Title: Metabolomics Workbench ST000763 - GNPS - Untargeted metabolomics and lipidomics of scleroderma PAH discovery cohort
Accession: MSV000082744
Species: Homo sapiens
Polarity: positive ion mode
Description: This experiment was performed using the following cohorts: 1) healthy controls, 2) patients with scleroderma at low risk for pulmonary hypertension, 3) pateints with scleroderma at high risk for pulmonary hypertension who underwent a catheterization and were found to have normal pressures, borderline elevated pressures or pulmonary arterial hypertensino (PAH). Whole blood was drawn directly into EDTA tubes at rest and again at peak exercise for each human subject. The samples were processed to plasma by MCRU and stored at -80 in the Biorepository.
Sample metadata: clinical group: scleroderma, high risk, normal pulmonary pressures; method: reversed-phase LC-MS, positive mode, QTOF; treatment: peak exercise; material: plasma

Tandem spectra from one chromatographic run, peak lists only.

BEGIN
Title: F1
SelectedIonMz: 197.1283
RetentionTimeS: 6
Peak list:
155.0751 = 100, 113.0306 = 94,
152.9199 = 18, 155.1127 = 17,
137.1010 = 14, 169.8871 = 14,
141.0839 = 14, 155.9716 = 12,
155.0368 = 11, 113.9455 = 9,
138.0547 = 9, 179.0991 = 7,
154.0921 = 7, 137.8985 = 7,
112.0494 = 6, 57.0727 = 6,
113.0687 = 6, 169.1499 = 6,
68.0497 = 5, 95.0577 = 4,
84.0755 = 4, 82.0611 = 4,
112.0748 = 4, 127.0770 = 4,
137.0616 = 3, 114.9455 = 3,
88.1084 = 3, 114.0881 = 3,
68.0090 = 3, 58.0677 = 3,
96.0390 = 3, 180.0999 = 3,
69.9580 = 2, 154.0822 = 2
END

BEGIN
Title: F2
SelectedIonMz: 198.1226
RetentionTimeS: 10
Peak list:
114.0255 = 100, 156.0702 = 91,
98.9714 = 23, 127.0799 = 18,
139.0787 = 9, 85.0369 = 8,
84.0790 = 8, 156.1064 = 7,
113.0313 = 6, 157.0112 = 6,
115.0821 = 5, 88.1132 = 4,
59.0662 = 4, 99.0502 = 3,
114.0605 = 3, 96.9920 = 3,
139.1191 = 2, 138.0531 = 2
END

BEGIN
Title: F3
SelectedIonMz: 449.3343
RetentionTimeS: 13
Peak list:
59.0602 = 100, 366.2009 = 37,
238.9430 = 30, 366.1791 = 24,
366.1498 = 17, 88.1095 = 13,
84.0764 = 9, 348.1857 = 8,
414.2711 = 6, 407.2188 = 3,
362.2065 = 3, 326.9106 = 3
END

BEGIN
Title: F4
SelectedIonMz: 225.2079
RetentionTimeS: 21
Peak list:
102.1283 = 100, 104.9927 = 36,
225.2087 = 29, 88.1138 = 20,
112.8947 = 13, 82.9464 = 12,
60.0834 = 6, 207.0446 = 5,
165.0071 = 5, 183.0792 = 5,
183.1058 = 5, 104.9526 = 4,
135.0027 = 4, 165.0693 = 3,
127.0842 = 3, 182.1279 = 3,
179.0469 = 3, 207.1251 = 3,
166.9507 = 2, 181.1379 = 2,
150.0301 = 2, 208.0723 = 2,
142.0970 = 2, 151.0271 = 2,
123.0804 = 2, 141.0657 = 2,
164.9723 = 2
END

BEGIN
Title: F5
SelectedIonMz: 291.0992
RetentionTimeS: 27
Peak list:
291.0978 = 100, 232.1865 = 3,
231.0542 = 3, 208.0456 = 2,
231.0772 = 2, 88.1158 = 2,
160.1106 = 2, 274.0605 = 1,
273.1810 = 1, 256.1972 = 1,
109.0987 = 1, 231.0980 = 1,
144.9280 = 1, 144.0966 = 1
END

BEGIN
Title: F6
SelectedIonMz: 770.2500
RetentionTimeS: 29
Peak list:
425.1351 = 100, 770.2487 = 19,
384.0789 = 14, 409.1598 = 6
END

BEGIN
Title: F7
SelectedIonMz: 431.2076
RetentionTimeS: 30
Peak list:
133.0646 = 100, 297.1332 = 94,
279.1234 = 24, 413.2014 = 14,
119.0850 = 13, 281.1363 = 13,
414.1886 = 12, 135.0819 = 10,
378.3181 = 9, 371.1516 = 7,
105.0741 = 6, 151.0735 = 6,
413.2925 = 5, 414.3075 = 4,
333.1065 = 3, 129.0524 = 3,
117.0695 = 3, 414.2141 = 2,
395.2928 = 2
END

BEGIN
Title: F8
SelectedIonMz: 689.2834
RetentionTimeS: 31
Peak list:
409.1621 = 100, 437.1937 = 68,
425.1345 = 66, 453.1666 = 42,
415.2062 = 8, 416.2157 = 7,
275.1842 = 6, 432.2370 = 5,
438.2063 = 4, 274.1824 = 4,
427.1422 = 4, 433.2377 = 4,
629.0887 = 3, 303.1531 = 3,
455.1727 = 3, 119.0826 = 2
END

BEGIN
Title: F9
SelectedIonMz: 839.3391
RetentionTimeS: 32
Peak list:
453.1665 = 100, 425.1362 = 34,
839.3385 = 13
END

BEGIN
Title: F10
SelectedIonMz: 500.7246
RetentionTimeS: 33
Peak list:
447.3473 = 100, 483.3420 = 46,
465.3617 = 37, 295.2503 = 34,
465.3461 = 32, 429.3430 = 30,
465.3178 = 21, 483.3620 = 21,
411.3323 = 20, 239.1466 = 15,
401.3505 = 15, 86.0965 = 14,
151.1115 = 12, 149.1366 = 12,
175.1313 = 6, 163.1433 = 6,
429.3285 = 5, 369.3240 = 5,
257.2263 = 4
END

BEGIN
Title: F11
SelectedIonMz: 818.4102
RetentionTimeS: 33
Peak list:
415.2117 = 100, 432.2382 = 52,
387.1805 = 27, 818.4093 = 25,
404.2071 = 17, 119.0863 = 10,
281.1379 = 6, 135.0811 = 3,
267.1230 = 2
END

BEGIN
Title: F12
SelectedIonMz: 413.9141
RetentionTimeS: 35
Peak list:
88.1119 = 100, 119.0829 = 39,
134.0639 = 32, 378.2864 = 21,
102.1329 = 17, 263.1287 = 13,
100.1101 = 8, 102.1215 = 6
END

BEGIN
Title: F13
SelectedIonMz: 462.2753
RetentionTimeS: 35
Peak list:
462.2744 = 100, 417.2170 = 47,
119.0865 = 21, 445.2119 = 11,
120.0888 = 11, 135.0794 = 7,
416.2112 = 6, 121.0920 = 5,
415.2184 = 4, 341.0218 = 3,
136.0821 = 3, 445.3185 = 3,
283.1469 = 3, 399.2029 = 3,
282.1430 = 3, 281.2411 = 2,
416.2257 = 2, 445.3598 = 2,
111.0451 = 1, 134.0723 = 1,
445.2810 = 1, 108.0895 = 1,
133.0649 = 1, 117.0722 = 1,
107.0884 = 1, 427.3098 = 1
END

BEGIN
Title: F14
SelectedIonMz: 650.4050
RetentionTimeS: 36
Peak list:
650.4025 = 100, 235.1800 = 94,
236.1828 = 57, 415.2120 = 50,
219.1741 = 43, 432.2380 = 24,
437.1929 = 14, 119.0860 = 10,
236.1374 = 10, 454.1820 = 5,
453.1606 = 5, 453.1792 = 4,
86.0963 = 4, 387.1822 = 3,
454.1602 = 3, 590.2331 = 2,
135.0808 = 2, 438.2142 = 2,
281.1412 = 2
END

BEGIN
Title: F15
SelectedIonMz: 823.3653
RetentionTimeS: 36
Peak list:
437.1929 = 100, 823.3653 = 33,
409.1615 = 17
END

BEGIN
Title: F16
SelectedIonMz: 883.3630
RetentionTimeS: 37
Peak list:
453.1678 = 100, 437.1928 = 46,
469.2171 = 36, 469.1624 = 27,
845.4489 = 2
END

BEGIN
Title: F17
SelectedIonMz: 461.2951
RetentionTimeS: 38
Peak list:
416.2151 = 100, 119.0863 = 50,
120.0896 = 26, 444.2096 = 15,
135.0803 = 14, 415.2099 = 10,
282.1423 = 8, 136.0846 = 7,
281.1388 = 6, 398.2041 = 2
END

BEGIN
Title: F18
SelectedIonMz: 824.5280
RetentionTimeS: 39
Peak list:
415.2118 = 100, 432.2379 = 58,
438.1974 = 54, 437.1931 = 46,
824.5312 = 22, 119.0859 = 8,
281.1379 = 4, 410.1680 = 3,
409.1643 = 3, 135.0809 = 2
END

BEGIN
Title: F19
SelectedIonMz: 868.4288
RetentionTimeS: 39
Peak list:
454.1711 = 100, 453.1667 = 99
END

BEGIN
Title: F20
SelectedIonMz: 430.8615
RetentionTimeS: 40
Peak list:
133.0648 = 100, 297.1332 = 96,
414.2024 = 30, 279.1239 = 22,
280.1213 = 15, 415.2055 = 14,
413.1992 = 11, 119.0852 = 9,
377.2904 = 9, 264.1275 = 9,
120.0906 = 8, 413.3068 = 7,
395.2860 = 7, 111.0437 = 6,
395.3027 = 5, 151.0785 = 5,
135.0796 = 5, 105.0671 = 4,
413.2462 = 4, 413.2778 = 4,
97.0648 = 4, 107.0860 = 3,
135.1123 = 3, 134.0739 = 3,
396.1935 = 3, 171.1200 = 3,
281.1439 = 2, 129.0564 = 2
END

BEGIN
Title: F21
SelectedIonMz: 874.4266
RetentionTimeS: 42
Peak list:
460.2652 = 100, 415.2126 = 54,
443.2057 = 54, 874.4328 = 31,
432.2365 = 19, 119.0865 = 8,
460.1815 = 3, 459.1756 = 3
END

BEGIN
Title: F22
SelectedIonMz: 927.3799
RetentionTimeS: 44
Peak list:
513.1788 = 100, 927.3826 = 62,
867.3608 = 46, 453.1593 = 22,
379.1071 = 2
END

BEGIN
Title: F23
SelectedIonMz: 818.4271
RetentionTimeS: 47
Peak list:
387.1918 = 100, 415.2113 = 47,
818.4193 = 34, 404.2160 = 30,
432.2380 = 16, 331.1299 = 11,
119.0859 = 4, 801.3948 = 3,
281.1394 = 3
END

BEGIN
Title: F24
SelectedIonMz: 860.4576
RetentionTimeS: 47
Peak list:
429.2265 = 100, 446.2520 = 60,
860.4507 = 37, 415.2107 = 16,
432.2371 = 8, 119.0859 = 6,
133.1017 = 4, 295.1560 = 3,
281.1379 = 3
END

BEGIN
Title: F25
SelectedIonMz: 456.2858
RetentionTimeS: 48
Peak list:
456.2803 = 100, 88.1132 = 44,
439.3295 = 15, 421.3271 = 8,
403.3207 = 7, 59.0634 = 4,
385.3090 = 3, 327.2031 = 3,
119.0863 = 3, 439.2456 = 2,
156.1366 = 2, 375.3235 = 2,
261.1152 = 1, 60.0663 = 1,
397.2010 = 1, 120.0859 = 1,
245.2080 = 1, 375.3402 = 1
END

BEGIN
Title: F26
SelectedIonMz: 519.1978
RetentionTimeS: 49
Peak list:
437.1918 = 100, 519.1943 = 25,
459.1734 = 23, 416.2148 = 12,
502.2812 = 4, 415.2128 = 3,
478.1348 = 3, 119.0858 = 3,
451.1674 = 2, 502.3032 = 2
END

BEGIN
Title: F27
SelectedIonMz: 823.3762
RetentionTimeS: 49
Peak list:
437.1927 = 100, 823.3760 = 67,
409.1728 = 29, 438.1967 = 6,
439.1993 = 5, 408.1844 = 5,
455.1666 = 5, 453.1683 = 4,
407.1827 = 3, 454.1718 = 3
END

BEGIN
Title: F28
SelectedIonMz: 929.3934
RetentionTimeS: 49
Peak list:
515.1917 = 100, 929.3887 = 45,
867.3611 = 21, 515.3179 = 17,
437.1892 = 13, 869.3646 = 11,
514.3170 = 10, 514.1844 = 8,
473.1450 = 6, 453.1576 = 5,
513.1789 = 5, 455.1622 = 3,
454.1635 = 2
END

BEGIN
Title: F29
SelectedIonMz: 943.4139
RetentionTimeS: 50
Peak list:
529.2082 = 100, 943.4035 = 78,
473.1444 = 72, 437.1934 = 37,
883.3459 = 5, 438.1944 = 4,
439.2024 = 4, 529.3386 = 4,
409.1770 = 2
END

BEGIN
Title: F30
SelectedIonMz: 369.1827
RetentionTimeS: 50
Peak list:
313.1208 = 100, 369.1830 = 72,
257.0575 = 13, 83.0513 = 11,
173.0947 = 7, 175.0140 = 6,
133.0664 = 5, 352.2690 = 3,
158.0723 = 3, 227.0520 = 3,
219.1059 = 3, 145.1012 = 2
END

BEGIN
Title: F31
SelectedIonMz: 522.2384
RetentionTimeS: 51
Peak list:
449.1496 = 100, 393.0862 = 44,
522.2404 = 18, 505.2173 = 11,
337.0243 = 9, 437.1953 = 6,
260.9910 = 5, 466.1755 = 3,
460.1753 = 2
END

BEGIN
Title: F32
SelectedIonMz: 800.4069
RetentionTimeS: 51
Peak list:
415.2112 = 100, 369.1830 = 48,
432.2391 = 31, 800.4046 = 28,
386.2092 = 24, 119.0871 = 9,
313.1226 = 8, 281.1380 = 7,
397.1965 = 3, 797.8408 = 3,
135.0798 = 3
END

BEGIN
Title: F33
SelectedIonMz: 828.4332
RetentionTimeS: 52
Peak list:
414.2302 = 100, 397.2018 = 95,
828.4324 = 35, 415.2123 = 31,
263.1289 = 19, 432.2414 = 14,
119.0867 = 14, 460.2688 = 3,
438.1985 = 2, 437.1935 = 2
END

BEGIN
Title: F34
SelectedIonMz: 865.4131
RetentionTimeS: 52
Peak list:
451.2085 = 100, 865.4072 = 55,
437.1923 = 44, 453.1676 = 25,
451.1562 = 14, 433.1783 = 3,
434.1790 = 3
END

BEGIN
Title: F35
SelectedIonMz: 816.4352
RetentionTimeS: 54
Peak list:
415.2122 = 100, 251.1268 = 51,
432.2355 = 41, 385.1985 = 41,
402.2294 = 32, 816.4283 = 22,
119.0863 = 13, 419.1832 = 12,
439.2483 = 10, 133.0657 = 10,
474.2867 = 9, 281.1359 = 7,
420.1814 = 7, 263.1282 = 6,
261.1110 = 5, 753.4533 = 4,
135.0806 = 4, 397.2054 = 4,
295.1166 = 3, 457.2668 = 3,
367.1958 = 3, 420.1975 = 3,
438.2066 = 2
END

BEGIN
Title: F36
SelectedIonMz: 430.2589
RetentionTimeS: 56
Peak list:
430.2558 = 100, 133.0656 = 79,
251.1282 = 57, 413.1947 = 49,
88.1134 = 41, 279.1260 = 22,
385.2086 = 8, 119.0863 = 7,
385.1931 = 4, 395.1815 = 4,
263.1291 = 4, 413.2845 = 3,
395.3140 = 3, 199.1114 = 2,
151.0726 = 2, 120.0909 = 2
END

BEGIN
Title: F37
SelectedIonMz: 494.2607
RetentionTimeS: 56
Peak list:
494.2559 = 100, 184.0750 = 73,
88.1133 = 29, 477.1768 = 14,
459.3449 = 12, 476.3208 = 12,
435.1758 = 11, 477.1369 = 11,
477.2911 = 11, 452.1562 = 8,
336.1273 = 7, 125.0011 = 4,
365.1744 = 4, 361.2652 = 4,
352.1356 = 4, 477.2310 = 3,
459.3651 = 3, 59.0631 = 3,
260.9863 = 2, 441.3296 = 2,
104.1076 = 2, 119.0904 = 2
END

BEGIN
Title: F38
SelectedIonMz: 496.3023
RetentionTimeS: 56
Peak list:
496.3047 = 100, 100.1133 = 14,
397.2013 = 7, 263.1264 = 4,
437.1940 = 3, 119.0861 = 3,
479.3423 = 3, 438.1917 = 2,
436.1619 = 2, 283.1779 = 2,
197.1895 = 1, 83.0872 = 1,
435.1613 = 1, 184.0711 = 1,
436.2142 = 1, 135.0765 = 1,
207.0973 = 1, 199.1207 = 1,
494.7234 = 1, 59.0640 = 1,
461.3533 = 1
END

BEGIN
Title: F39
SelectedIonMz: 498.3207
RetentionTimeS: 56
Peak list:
498.3170 = 100, 102.1293 = 43,
100.1139 = 5, 438.2033 = 4,
481.1766 = 4, 283.1773 = 4,
101.1094 = 3, 463.3641 = 3,
399.2132 = 3, 438.1873 = 3,
481.3508 = 2, 463.3309 = 2,
60.0839 = 1, 445.3330 = 1,
455.2187 = 1, 305.2391 = 1,
445.3742 = 1, 437.1824 = 1,
372.9630 = 1, 83.0896 = 1
END

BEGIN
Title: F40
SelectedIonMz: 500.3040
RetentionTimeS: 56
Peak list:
102.1285 = 100, 359.2529 = 22,
483.3603 = 20, 88.1147 = 18,
483.2256 = 17, 465.3494 = 17,
459.1159 = 14, 447.3418 = 13,
349.1596 = 10, 374.9679 = 10,
119.0898 = 8, 465.3728 = 8,
483.3849 = 7, 343.1202 = 6,
101.1088 = 6, 129.0533 = 6,
131.0904 = 5, 399.1871 = 5,
482.2622 = 5, 100.1163 = 5,
437.3536 = 5, 429.3494 = 5,
423.3265 = 5, 415.2460 = 5,
405.0106 = 5, 86.0976 = 4,
133.0645 = 4, 297.2436 = 4,
483.2592 = 4, 207.1781 = 3,
359.2709 = 3, 295.2334 = 3,
277.2218 = 3, 203.1340 = 2,
447.3226 = 2, 433.3221 = 2
END
